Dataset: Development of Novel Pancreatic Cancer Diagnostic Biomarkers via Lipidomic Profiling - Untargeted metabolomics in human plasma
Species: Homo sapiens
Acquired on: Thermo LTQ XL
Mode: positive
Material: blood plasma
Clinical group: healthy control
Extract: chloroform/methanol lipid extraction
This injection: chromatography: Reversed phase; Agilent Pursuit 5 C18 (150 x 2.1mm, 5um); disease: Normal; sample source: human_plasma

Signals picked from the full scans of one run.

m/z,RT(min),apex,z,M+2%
259.189,6.98,1.4e6,1,-
301.140,6.98,8.9e5,-,-
205.085,6.98,8.2e5,-,-
794.604,6.98,2.8e5,-,-
287.220,6.98,2.1e5,-,-
209.051,6.98,2.4e5,-,-
731.604,7.01,3.9e5,-,-
834.598,7.05,1.9e5,-,-
760.583,7.11,1.0e6,1,12
260.192,7.12,7.4e4,-,-
810.599,7.25,5.5e5,1,-
83.046,7.25,1.7e5,-,-
301.140,7.27,4.4e5,-,-
281.171,7.27,1.2e5,-,-
786.599,7.38,7.8e5,1,-
135.101,7.51,3.6e5,-,-
260.193,7.51,3.2e5,-,-
304.247,7.51,3.1e5,-,-
281.171,7.53,2.9e5,-,-
287.221,7.54,3.9e5,-,-
812.614,7.65,4.1e5,1,-
480.512,7.70,1.9e6,1,-
391.283,7.76,6.4e5,-,-
199.169,7.76,4.0e5,-,-
149.023,7.77,1.4e6,-,-
270.315,7.79,4.5e6,1,-
564.461,7.85,4.3e5,-,-
286.310,7.85,1.2e7,1,-
759.636,7.92,5.4e5,-,-
788.615,8.04,4.4e5,1,-
811.668,8.15,2.9e5,-,-
564.461,8.26,4.0e5,-,-
260.193,8.29,3.2e5,-,-
391.283,8.38,6.7e5,-,-
508.543,8.72,2.4e6,1,-
157.083,8.81,4.3e5,-,-
301.140,8.82,5.4e6,1,-
258.278,8.82,2.0e6,-,-
309.202,8.82,4.4e5,-,-
281.171,8.91,1.0e6,-,-
463.447,8.92,6.1e6,1,-
122.125,8.98,4.1e5,-,-
787.668,9.02,5.4e5,-,-
813.683,9.05,4.8e5,-,-
135.101,9.19,3.2e5,-,-
287.312,9.23,6.2e5,-,-
287.264,9.25,3.3e5,-,-
199.169,9.36,3.6e5,-,-
287.298,9.40,6.7e5,-,-
122.125,9.40,4.1e5,-,-
83.046,9.40,3.9e5,-,-
287.313,9.51,7.2e5,-,-
122.125,9.52,3.8e5,-,-
287.302,9.55,8.7e5,-,-
287.313,9.69,7.5e5,-,-
287.313,9.86,7.7e5,-,-
536.575,10.04,9.9e5,-,-
199.169,10.11,4.0e5,-,-
205.085,10.18,1.8e6,-,-
280.161,10.18,1.6e6,-,-
258.278,10.27,2.4e6,-,-
287.294,10.27,6.0e5,-,-
199.169,10.31,3.9e5,-,-
83.046,10.39,4.7e5,-,-
122.125,10.39,4.1e5,-,-
287.292,10.49,4.1e5,-,-
135.101,10.51,3.0e5,-,-
185.092,10.66,3.5e5,-,-
287.295,10.70,6.1e5,-,-
413.265,10.71,3.3e5,-,-
122.125,10.76,4.3e5,-,-
413.265,10.85,4.1e5,-,-
413.265,10.97,3.6e5,-,-
209.051,11.04,7.7e5,-,-
287.312,11.11,6.8e5,-,-
185.092,11.19,3.5e5,-,-
83.046,11.20,5.4e5,-,-
122.125,11.20,4.2e5,-,-
287.312,11.22,7.5e5,-,-
413.265,11.27,3.5e5,-,-
287.302,11.37,7.4e5,-,-
122.125,11.51,3.9e5,-,-
287.312,11.52,6.9e5,-,-
413.265,11.54,3.3e5,-,-
185.092,11.57,3.5e5,-,-
122.125,11.62,3.7e5,-,-
304.248,11.69,3.9e5,-,-
287.296,11.94,5.8e5,-,-
413.265,12.06,4.2e5,-,-
304.247,12.20,3.4e5,-,-
369.350,12.60,5.4e5,-,-
367.335,12.64,1.0e6,-,-
122.125,12.65,4.8e5,-,-
304.247,13.01,3.7e5,-,-
413.265,13.04,3.3e5,-,-
533.525,13.24,1.5e6,1,-
83.046,13.24,5.8e5,-,-
185.092,13.86,4.4e5,-,-
325.309,14.03,3.2e5,-,-
413.265,14.73,5.0e5,-,-
304.247,14.89,3.9e5,-,-
279.158,14.90,9.4e6,-,-
391.284,14.90,7.7e5,-,-
287.221,14.90,4.3e5,-,-
325.309,15.00,3.2e5,-,-
260.193,15.13,2.9e5,-,-
260.193,15.41,2.9e5,-,-
135.101,15.45,2.6e5,-,-
369.351,15.51,6.0e5,-,-
135.101,15.64,2.8e5,-,-
260.193,15.83,3.1e5,-,-
135.101,15.94,3.0e5,-,-
413.265,16.16,4.7e5,-,-
304.247,16.18,3.7e5,-,-
83.046,16.20,5.1e5,-,-
325.310,16.30,3.1e5,-,-
149.023,16.32,1.6e6,-,-
260.193,16.59,3.1e5,-,-
83.046,16.61,4.0e5,-,-
466.533,16.67,6.0e5,-,-
185.092,16.75,3.2e5,-,-
83.046,16.84,3.6e5,-,-
309.203,17.04,6.8e5,-,-
185.092,17.04,3.3e5,-,-
302.143,17.24,1.5e6,-,-
301.140,17.30,9.2e6,-,-
195.035,17.30,5.4e5,-,-
281.171,17.36,1.7e6,-,-
135.101,17.48,6.2e5,-,-
104.115,17.49,6.8e5,-,-
226.951,17.50,2.2e6,-,-
118.122,17.50,5.7e5,-,-
90.976,17.51,2.1e6,-,-
158.963,17.52,2.0e6,-,-
157.083,17.53,1.2e6,-,-
99.041,17.54,7.1e5,-,-
83.046,17.55,3.8e6,-,-
189.097,17.66,3.1e7,1,14
205.074,17.66,2.8e7,1,-
145.017,17.66,2.1e7,-,-
129.039,17.66,6.7e6,-,-
191.022,17.66,4.9e6,-,-
161.012,17.66,3.1e6,-,-
177.043,17.66,2.2e6,-,-
303.077,17.66,1.5e6,-,-
161.065,17.67,5.5e6,-,-
161.020,17.67,3.6e6,-,-
259.025,17.67,2.7e6,-,-
316.308,17.85,9.3e5,-,-
199.168,18.19,4.6e5,-,-
121.122,18.33,3.9e7,-,-
260.192,18.44,4.7e5,-,-
121.122,18.52,4.0e7,-,-
121.122,18.84,4.2e7,-,-
121.122,19.32,4.3e7,-,-
83.046,19.32,7.8e5,-,-
83.046,19.55,6.6e5,-,-
260.192,19.90,5.8e5,-,-
